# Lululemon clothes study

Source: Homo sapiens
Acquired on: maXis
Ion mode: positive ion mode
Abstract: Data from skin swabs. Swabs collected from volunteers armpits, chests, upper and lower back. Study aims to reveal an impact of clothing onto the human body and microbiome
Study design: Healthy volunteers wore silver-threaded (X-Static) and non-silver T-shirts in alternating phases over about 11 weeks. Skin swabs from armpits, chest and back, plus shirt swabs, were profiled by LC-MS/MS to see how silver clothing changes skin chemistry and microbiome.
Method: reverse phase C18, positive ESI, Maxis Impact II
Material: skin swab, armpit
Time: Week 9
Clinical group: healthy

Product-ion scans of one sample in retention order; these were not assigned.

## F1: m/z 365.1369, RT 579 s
```text
139.117 | 179
196.863 | 211
205.104 | 162
239.060 | 162
323.881 | 195
329.265 | 203
349.200 | 219
351.251 | 187
363.174 | 187
365.135 | 999
```

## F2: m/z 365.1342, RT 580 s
```text
83.091 | 179
101.057 | 142
101.073 | 185
165.165 | 191
196.109 | 166
243.104 | 197
306.132 | 166
307.269 | 173
363.212 | 234
365.135 | 999
```

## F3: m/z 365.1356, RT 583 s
```text
80.951 | 142
117.095 | 168
133.090 | 152
157.014 | 126
192.059 | 137
196.866 | 142
225.052 | 158
283.081 | 142
363.254 | 174
365.135 | 999
```

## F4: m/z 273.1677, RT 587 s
```text
98.088 | 46
110.018 | 221
205.075 | 99
231.118 | 153
254.239 | 145
256.212 | 145
270.767 | 61
273.164 | 999
```

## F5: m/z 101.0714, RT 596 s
```text
94.201 | 24
101.071 | 999
```

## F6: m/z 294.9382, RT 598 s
```text
90.980 | 105
111.040 | 203
148.930 | 180
158.963 | 729
160.973 | 188
164.066 | 113
204.149 | 278
226.952 | 999
235.837 | 128
253.129 | 210
```

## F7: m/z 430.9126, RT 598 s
```text
90.979 | 388
158.963 | 359
226.952 | 999
232.109 | 176
269.108 | 147
288.230 | 147
362.245 | 141
362.925 | 200
410.866 | 170
429.284 | 182
```

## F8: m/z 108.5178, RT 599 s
```text
79.997 | 527
88.003 | 569
89.002 | 444
91.965 | 375
96.007 | 500
97.972 | 305
98.013 | 999
98.960 | 375
100.959 | 416
107.017 | 583
```

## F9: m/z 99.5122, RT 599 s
```text
78.000 | 345
79.000 | 380
79.013 | 404
88.005 | 999
88.026 | 309
89.000 | 285
92.949 | 392
97.012 | 928
97.029 | 476
98.006 | 535
```

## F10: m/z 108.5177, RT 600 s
```text
77.001 | 624
79.018 | 468
87.004 | 999
89.000 | 156
89.870 | 187
90.949 | 281
97.017 | 687
97.029 | 515
98.009 | 546
100.031 | 562
```

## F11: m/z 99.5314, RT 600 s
```text
79.017 | 320
88.006 | 679
89.004 | 310
91.027 | 280
92.005 | 589
97.009 | 999
97.032 | 390
```
